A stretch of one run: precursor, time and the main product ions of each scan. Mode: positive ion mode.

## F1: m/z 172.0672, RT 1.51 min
* 86.0175:41
* 95.0068:79
* 97.0216:61
* 98.9400:60
* 104.0082:333
* 105.0080:68
* 112.0086:47
* 118.0257:50
* 120.9708:56
* 122.0250:77
* 124.0367:88
* 124.0771:40
* 128.0136:470
* 129.0152:63
* 131.0475:41
* 138.9850:135
* 142.0495:63
* 142.9712:84
* 145.0427:145
* 146.0278:105
* 155.0280:999
* 156.0325:69
* 166.9804:44
* 170.0863:46
* 172.0673:514

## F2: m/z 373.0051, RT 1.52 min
* 100.0717:172
* 122.0329:78
* 123.0389:75
* 144.0139:277
* 148.0522:73
* 156.0490:61
* 157.0529:155
* 172.0591:213
* 173.0636:107
* 174.0721:120
* 175.0687:80
* 184.0574:116
* 186.0392:67
* 189.0846:68
* 190.0687:85
* 199.0357:91
* 200.0588:176
* 201.0616:163
* 202.0730:339
* 203.0771:164
* 217.0843:323
* 227.1523:276
* 245.0811:331
* 246.0848:89
* 286.9448:68
* 327.9783:107
* 345.0045:80
* 373.0034:999

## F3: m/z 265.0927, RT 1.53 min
* 80.9988:64
* 82.0068:54
* 116.0150:27
* 122.0339:218
* 123.0418:999
* 124.0460:75
* 133.0399:21
* 173.0668:20
* 174.0726:84
* 191.1026:44
* 220.0666:90
* 237.0946:54
* 265.0934:108

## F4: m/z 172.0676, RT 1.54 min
* 80.0026:42
* 87.0179:33
* 91.0125:40
* 93.0018:60
* 104.0089:305
* 105.0116:47
* 120.9706:56
* 124.0377:43
* 126.0033:83
* 128.0119:299
* 132.9207:41
* 138.9843:144
* 145.0433:117
* 146.0265:70
* 150.9379:40
* 155.0282:999
* 156.0292:102
* 172.0670:524

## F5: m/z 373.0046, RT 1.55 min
* 100.0708:76
* 123.0418:86
* 144.0141:189
* 157.0533:70
* 160.0560:51
* 162.0695:53
* 172.0560:152
* 173.0660:140
* 174.0651:81
* 175.0680:131
* 184.0585:73
* 184.1054:39
* 186.0371:78
* 189.0866:40
* 190.0691:62
* 190.0914:51
* 199.0719:63
* 200.0560:120
* 201.0642:198
* 202.0730:181
* 203.0762:76
* 217.0846:281
* 218.0915:107
* 227.1511:83
* 245.0800:191
* 327.9773:137
* 345.0079:83
* 373.0037:999

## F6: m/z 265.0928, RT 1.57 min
* 80.9989:49
* 82.0068:62
* 115.0059:23
* 122.0334:234
* 123.0417:999
* 124.0442:63
* 173.0659:21
* 174.0737:71
* 179.0364:24
* 191.1014:58
* 220.0674:83
* 237.0955:44
* 265.0918:128

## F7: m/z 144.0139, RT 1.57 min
* 70.9470:26
* 71.9544:26
* 80.0028:34
* 85.9734:33
* 97.9634:25
* 98.9841:34
* 111.9821:368
* 112.9898:999
* 113.9922:75
* 114.9872:21
* 126.0005:247
* 127.0043:21
* 144.0139:295

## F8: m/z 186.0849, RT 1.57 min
* 82.0193:149
* 83.0034:67
* 94.0218:29
* 100.0353:49
* 105.0029:15
* 105.0284:17
* 107.0457:24
* 109.0241:13
* 120.0408:15
* 120.9714:23
* 120.9998:16
* 138.0546:14
* 138.9823:33
* 142.0383:12
* 155.9813:13
* 156.0712:13
* 180.9997:34
* 184.0479:12
* 186.0846:999

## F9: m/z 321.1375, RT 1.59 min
* 86.9986:24
* 89.0148:21
* 110.0315:20
* 122.0231:33
* 128.0334:21
* 147.0838:21
* 150.0429:25
* 170.0507:102
* 187.0815:29
* 209.0780:24
* 301.1130:51
* 303.1248:999
* 304.1295:82
* 305.1304:35
* 319.1228:57
* 319.1572:38
* 321.1349:190

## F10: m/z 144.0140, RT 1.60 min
* 80.0037:24
* 85.9727:25
* 98.9843:22
* 111.9822:343
* 112.9901:999
* 113.9936:55
* 114.9862:32
* 126.0002:250
* 127.0045:21
* 144.0140:218

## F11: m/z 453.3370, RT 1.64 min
* 100.0707:256
* 101.0732:40
* 209.1400:209
* 210.1417:43
* 227.1523:999
* 228.1567:141
* 249.1381:102

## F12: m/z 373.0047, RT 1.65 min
* 100.0701:111
* 134.0366:59
* 144.0143:185
* 148.0528:37
* 149.0269:32
* 157.0514:94
* 160.0544:43
* 172.0576:46
* 173.0635:156
* 174.0581:49
* 176.0517:35
* 184.0589:77
* 186.0413:55
* 189.0888:33
* 190.0721:52
* 200.0568:154
* 201.0633:110
* 202.0708:225
* 203.0721:215
* 217.0842:187
* 227.1542:129
* 228.1533:48
* 229.0840:66
* 245.0828:179
* 286.9489:61
* 327.9807:53
* 345.0084:100
* 373.0035:999

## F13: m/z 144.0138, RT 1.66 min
* 80.0041:33
* 85.9732:35
* 98.9840:35
* 111.9821:396
* 112.9900:999
* 113.9945:72
* 114.9861:29
* 126.0006:286
* 144.0141:312

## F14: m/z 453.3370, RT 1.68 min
* 100.0706:310
* 101.0740:25
* 209.1396:229
* 210.1432:32
* 227.1531:999
* 228.1558:175
* 249.1363:55

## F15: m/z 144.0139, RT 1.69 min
* 70.9475:31
* 80.0037:23
* 84.9663:24
* 98.9843:21
* 111.9820:349
* 112.9900:999
* 113.9935:87
* 114.9869:28
* 126.0001:240
* 144.0139:341

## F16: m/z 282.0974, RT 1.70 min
* 80.9988:21
* 82.0056:33
* 89.0144:33
* 107.0173:28
* 110.0316:539
* 112.9921:23
* 119.0430:27
* 122.0324:35
* 123.0415:999
* 124.0486:525
* 125.0506:35
* 135.0433:28
* 137.0468:101
* 139.0638:34
* 144.0136:114
* 147.0562:22
* 161.0699:24
* 189.0932:23
* 203.1000:21
* 204.0850:34
* 205.0903:21
* 221.1166:180
* 223.0740:25
* 233.0524:24
* 249.1098:22
* 253.0910:274
* 280.1428:27
* 280.1696:43

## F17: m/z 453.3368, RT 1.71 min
* 100.0709:195
* 209.1398:243
* 210.1443:34
* 225.0851:22
* 227.1523:999
* 228.1568:94
* 249.1362:117

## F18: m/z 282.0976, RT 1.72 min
* 89.0147:26
* 99.0033:23
* 107.0469:31
* 110.0315:481
* 111.0365:51
* 122.0330:75
* 123.0414:999
* 124.0494:536
* 125.0529:35
* 137.0471:122
* 138.0570:36
* 139.0649:52
* 144.0148:59
* 147.0566:40
* 148.0592:31
* 165.0571:40
* 178.0581:34
* 189.1006:37
* 204.0863:34
* 219.1037:24
* 221.1137:131
* 222.1189:23
* 244.1458:28
* 249.1143:45
* 253.0929:225
* 254.0937:30
* 280.0747:41
* 280.1411:27

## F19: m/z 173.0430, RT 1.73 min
* 68.0004:38
* 79.0068:23
* 95.0065:33
* 96.9655:45
* 100.9958:25
* 104.0088:374
* 105.0048:100
* 108.8746:39
* 114.0521:24
* 119.0340:37
* 124.0387:30
* 125.9990:36
* 128.0133:315
* 129.0132:39
* 138.9834:144
* 144.0448:25
* 145.0435:75
* 155.0285:999
* 156.0338:115
* 173.0415:199

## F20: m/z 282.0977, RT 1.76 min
* 107.0214:47
* 110.0312:530
* 111.0380:34
* 122.0339:44
* 123.0417:999
* 124.0490:540
* 125.0542:33
* 135.0434:41
* 137.0489:165
* 139.0631:31
* 142.0430:23
* 144.0132:90
* 145.0439:39
* 147.0601:27
* 148.0574:27
* 162.0604:30
* 164.0475:26
* 165.0573:26
* 167.0634:25
* 173.0674:25
* 175.0860:26
* 204.0874:45
* 221.1165:204
* 223.0789:58
* 224.0815:55
* 253.0912:217
* 254.0956:24
* 280.1719:37

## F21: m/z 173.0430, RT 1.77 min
* 68.0003:27
* 72.8889:36
* 94.0174:29
* 95.0061:77
* 104.0079:399
* 105.0104:83
* 111.0039:23
* 122.9865:33
* 127.0114:26
* 128.0125:249
* 129.0162:35
* 138.9835:102
* 145.0424:113
* 146.0266:51
* 154.0523:41
* 155.0276:999
* 156.0315:129
* 173.0410:191

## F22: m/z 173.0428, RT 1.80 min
* 67.9994:40
* 72.8898:29
* 87.0001:33
* 90.8586:53
* 91.0105:40
* 93.0022:33
* 94.0102:55
* 95.0066:44
* 96.0087:30
* 96.0441:26
* 96.9667:51
* 104.0081:491
* 105.0131:27
* 120.9713:56
* 121.9820:25
* 125.9995:25
* 128.0147:315
* 131.8930:31
* 132.0419:27
* 138.9840:130
* 145.0417:57
* 148.9709:30
* 150.9370:34
* 155.0283:999
* 156.0339:144
* 166.9868:32
* 173.0421:233

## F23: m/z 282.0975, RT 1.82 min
* 95.0436:33
* 96.0141:31
* 107.0201:48
* 109.0262:33
* 110.0312:433
* 119.0457:28
* 121.0649:37
* 123.0420:999
* 124.0491:583
* 125.0560:43
* 137.0470:120
* 139.0626:33
* 144.0144:85
* 148.0562:40
* 161.0651:28
* 165.0133:34
* 189.0892:37
* 190.0947:34
* 191.0601:31
* 195.0800:35
* 204.0875:116
* 206.0527:31
* 218.0999:27
* 221.1164:150
* 223.0759:38
* 249.1128:46
* 253.0923:159
* 282.0971:36

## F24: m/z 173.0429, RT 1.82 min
* 67.9992:27
* 76.9909:37
* 90.8617:39
* 91.9927:28
* 95.0084:46
* 104.0083:516
* 105.0121:79
* 106.0074:31
* 122.0236:27
* 128.0142:373
* 129.0121:49
* 130.0300:31
* 130.9571:41
* 138.9854:114
* 142.0540:34
* 145.0435:106
* 146.0259:80
* 155.0287:999
* 156.0316:152
* 159.0667:30
* 173.0419:183

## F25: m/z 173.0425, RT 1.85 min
* 90.8604:52
* 91.0109:25
* 104.0088:452
* 105.0133:26
* 118.0276:29
* 121.9779:37
* 125.9976:35
* 126.8875:22
* 128.0132:356
* 129.0142:47
* 131.8944:25
* 138.9828:78
* 145.0427:35
* 146.0271:90
* 149.9049:24
* 155.0286:999
* 156.0319:127
* 157.0300:20
* 166.9817:38
* 173.0422:230

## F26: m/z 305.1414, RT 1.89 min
* 81.0230:35
* 105.0301:36
* 107.0450:41
* 109.0250:31
* 110.0314:25
* 119.0448:26
* 123.0421:76
* 124.0483:47
* 131.9167:31
* 145.0162:30
* 149.0634:31
* 158.0501:44
* 167.0770:27
* 170.0680:27
* 201.0023:27
* 216.1201:29
* 241.0235:26
* 244.1126:28
* 259.1261:57
* 261.0942:30
* 263.8902:28
* 303.1234:145
* 305.1415:999

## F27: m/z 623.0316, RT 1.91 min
* 287.9293:41
* 289.9273:64
* 329.9445:46
* 331.9403:101
* 351.9473:70
* 353.9439:37
* 391.9654:35
* 393.9600:201
* 395.9561:35
* 413.9671:136
* 415.9636:119
* 455.9813:171
* 457.9772:57
* 475.9870:205
* 477.9831:329
* 478.9803:40
* 540.0027:923
* 541.0068:103
* 558.0144:312
* 623.0318:999

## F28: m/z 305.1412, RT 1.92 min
* 110.0296:48
* 121.0282:26
* 123.0423:137
* 124.0476:60
* 137.0607:46
* 147.0455:27
* 158.0494:37
* 159.0842:30
* 167.0752:26
* 171.0542:38
* 172.0532:26
* 194.9830:38
* 215.0732:35
* 217.0690:26
* 255.0833:26
* 257.0296:31
* 303.1236:146
* 303.1572:92
* 305.1399:999

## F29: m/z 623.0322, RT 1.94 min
* 269.9173:40
* 287.9312:35
* 289.9261:53
* 290.9107:40
* 291.9214:36
* 331.9402:97
* 351.9473:63
* 353.9436:39
* 393.9607:168
* 413.9679:118
* 415.9647:109
* 455.9810:170
* 457.9750:53
* 475.9878:205
* 477.9835:335
* 540.0028:914
* 541.0060:92
* 558.0141:301
* 559.0159:37
* 623.0316:999

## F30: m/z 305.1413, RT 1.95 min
* 94.0208:29
* 119.0480:21
* 123.0421:90
* 124.0493:24
* 129.0354:21
* 130.0458:19
* 135.0463:29
* 135.9994:19
* 136.0755:20
* 137.0620:25
* 141.0598:24
* 145.0687:24
* 158.0478:21
* 159.0315:23
* 177.0050:19
* 189.9514:24
* 199.0704:25
* 201.0781:20
* 202.0964:54
* 217.0841:25
* 227.8602:20
* 231.1154:26
* 245.0961:23
* 261.1050:19
* 263.8830:20
* 303.1259:123
* 303.1976:20
* 305.1417:999

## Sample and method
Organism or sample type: Pseudo-nitzschia multistriata
MS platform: impact HD
Run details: extract: methanol; C18 solid phase extraction; material: culture supernatant (exometabolome)
Title: Pseudo-nitzschia multistriata
